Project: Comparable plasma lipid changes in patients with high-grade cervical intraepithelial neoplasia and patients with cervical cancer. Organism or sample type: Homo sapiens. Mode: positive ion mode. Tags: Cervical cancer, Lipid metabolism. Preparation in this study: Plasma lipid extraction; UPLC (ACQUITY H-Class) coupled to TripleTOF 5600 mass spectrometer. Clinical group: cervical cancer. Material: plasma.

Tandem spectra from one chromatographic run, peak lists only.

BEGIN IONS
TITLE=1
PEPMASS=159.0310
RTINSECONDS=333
98.9701 36
98.9758 68
98.9786 100
141.0976 9
159.0275 18
159.0329 27
END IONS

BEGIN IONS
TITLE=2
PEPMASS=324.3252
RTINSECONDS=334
60.0655 3
149.0197 7
205.0843 7
279.1614 21
307.1697 7
324.3206 45
324.3282 100
END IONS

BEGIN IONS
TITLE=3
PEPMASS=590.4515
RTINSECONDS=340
104.1148 5
159.1358 5
368.4242 5
442.8050 5
486.9335 5
538.3608 5
546.0131 5
546.3962 5
546.8487 5
581.8729 5
588.6064 5
590.4452 100
590.4554 83
END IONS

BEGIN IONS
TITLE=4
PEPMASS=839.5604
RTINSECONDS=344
143.1508 6
758.0651 6
775.8566 6
777.6601 6
778.6257 6
787.6088 6
821.5317 12
839.5575 100
END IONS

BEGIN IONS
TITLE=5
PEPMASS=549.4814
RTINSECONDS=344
540.8884 15
540.9016 20
549.4822 100
549.4888 65
END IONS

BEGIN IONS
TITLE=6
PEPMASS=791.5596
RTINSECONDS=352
184.0766 3
563.8064 3
757.5445 12
773.5449 9
789.1328 6
791.5518 78
791.5598 100
END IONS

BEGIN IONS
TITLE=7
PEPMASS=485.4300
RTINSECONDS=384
59.0610 25
59.0686 25
356.9297 8
372.1624 8
381.3136 8
427.2926 8
444.2510 8
450.3829 8
453.6511 8
465.3049 8
485.4256 100
485.4319 91
END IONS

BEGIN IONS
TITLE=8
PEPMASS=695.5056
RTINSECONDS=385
59.0600 4
695.5010 100
695.5085 65
END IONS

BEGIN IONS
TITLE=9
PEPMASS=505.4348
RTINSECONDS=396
59.0600 22
59.0644 27
165.0901 44
165.0974 27
429.3748 49
447.3627 27
447.3747 66
447.3807 76
447.3956 55
447.4016 27
505.4292 100
505.4387 88
END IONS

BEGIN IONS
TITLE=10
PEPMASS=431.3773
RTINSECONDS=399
69.0699 5
167.0751 10
431.3744 100
431.3803 94
END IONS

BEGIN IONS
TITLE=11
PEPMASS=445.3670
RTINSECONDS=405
59.0610 16
59.0664 16
341.0178 12
428.3740 20
428.3857 24
429.0878 12
445.3686 100
END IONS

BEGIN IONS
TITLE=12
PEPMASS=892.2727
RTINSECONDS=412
59.0621 8
848.2293 8
892.2609 69
892.2819 100
END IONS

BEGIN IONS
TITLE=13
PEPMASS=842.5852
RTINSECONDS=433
184.0710 8
808.5847 8
824.5485 8
824.5809 17
842.5743 100
842.5825 91
842.5948 61
END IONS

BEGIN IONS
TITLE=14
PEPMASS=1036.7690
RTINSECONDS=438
177.1031 5
589.4337 5
589.4714 5
933.1776 5
947.8187 5
951.9816 5
953.5953 5
954.5772 5
957.8278 5
962.7008 5
968.9095 5
974.7499 10
1036.7657 63
1036.7794 100
END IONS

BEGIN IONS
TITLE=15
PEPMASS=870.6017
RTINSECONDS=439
166.0591 5
184.0764 5
593.5015 5
602.8835 5
655.3239 5
690.9702 5
739.4688 5
766.8076 9
767.1049 5
787.7275 5
802.5402 5
809.7167 5
870.6002 100
870.6127 86
END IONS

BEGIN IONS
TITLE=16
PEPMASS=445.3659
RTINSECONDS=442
59.0634 15
289.2916 9
307.2860 9
307.3009 15
341.0181 9
428.3859 9
445.3628 100
445.3717 93
END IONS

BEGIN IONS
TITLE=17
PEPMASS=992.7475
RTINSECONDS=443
697.5262 6
780.5625 6
888.5514 6
889.1243 6
902.0754 6
905.0272 6
907.9836 6
911.1795 6
911.2776 6
930.8046 6
931.0330 6
931.0848 6
992.7409 100
992.7543 81
END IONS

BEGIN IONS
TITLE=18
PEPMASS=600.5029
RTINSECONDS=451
59.0745 4
314.2754 9
327.2535 13
461.1151 4
495.3695 4
583.4763 9
600.5026 83
600.5096 100
END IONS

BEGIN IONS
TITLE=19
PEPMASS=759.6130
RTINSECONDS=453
698.5855 7
701.5201 14
701.5350 48
701.5463 100
701.5575 85
759.6170 54
END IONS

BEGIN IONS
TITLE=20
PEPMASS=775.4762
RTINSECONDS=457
184.0767 15
773.0923 15
775.4708 100
775.4826 62
END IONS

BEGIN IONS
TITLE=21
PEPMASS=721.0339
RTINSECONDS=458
104.1079 5
184.0671 5
690.2083 5
690.5164 5
691.0065 5
703.5159 5
703.5571 10
721.0270 100
721.0422 55
END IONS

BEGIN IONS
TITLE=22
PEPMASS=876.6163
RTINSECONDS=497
818.5450 26
818.5572 43
818.5693 51
818.5814 30
818.5936 34
876.6049 100
876.6216 58
END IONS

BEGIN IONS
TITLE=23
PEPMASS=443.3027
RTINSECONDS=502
59.0603 16
117.1120 10
443.2966 53
443.3056 100
END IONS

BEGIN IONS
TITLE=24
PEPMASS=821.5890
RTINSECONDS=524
804.0302 6
804.1103 6
805.6295 6
806.5360 13
806.5601 100
806.5721 52
806.5882 26
806.6042 10
807.5836 3
821.5884 16
821.6006 28
END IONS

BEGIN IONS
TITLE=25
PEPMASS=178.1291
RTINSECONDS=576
56.0518 8
58.0646 8
88.0185 8
88.0225 15
91.0505 8
91.0667 8
117.9592 8
119.0450 15
119.0481 15
119.0512 31
135.9695 8
136.0503 8
136.9169 8
178.1280 100
END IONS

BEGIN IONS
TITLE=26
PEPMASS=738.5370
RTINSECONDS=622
74.0962 5
519.1608 5
583.4999 5
597.5353 5
612.1536 5
632.7601 5
679.4493 5
680.6320 5
694.9085 5
705.5189 5
707.6785 5
736.2407 5
738.5311 83
738.5427 100
END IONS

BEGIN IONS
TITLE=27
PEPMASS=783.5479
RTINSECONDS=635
184.0637 6
725.5394 11
783.5466 88
783.5546 100
END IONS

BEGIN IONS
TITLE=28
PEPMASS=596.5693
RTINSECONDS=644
59.0659 20
59.0703 10
133.0887 10
579.4675 15
596.5634 65
596.5738 100
END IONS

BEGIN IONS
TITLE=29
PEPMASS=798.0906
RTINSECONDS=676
786.5768 48
786.5887 37
786.6125 37
787.5837 44
787.6035 40
787.6154 33
798.0823 56
798.0903 78
798.1023 100
END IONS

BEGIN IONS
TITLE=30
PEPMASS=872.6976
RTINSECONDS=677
787.5844 23
787.5923 36
787.6121 19
814.6005 26
814.6086 23
814.6166 23
814.6288 23
872.6938 100
872.7104 68
END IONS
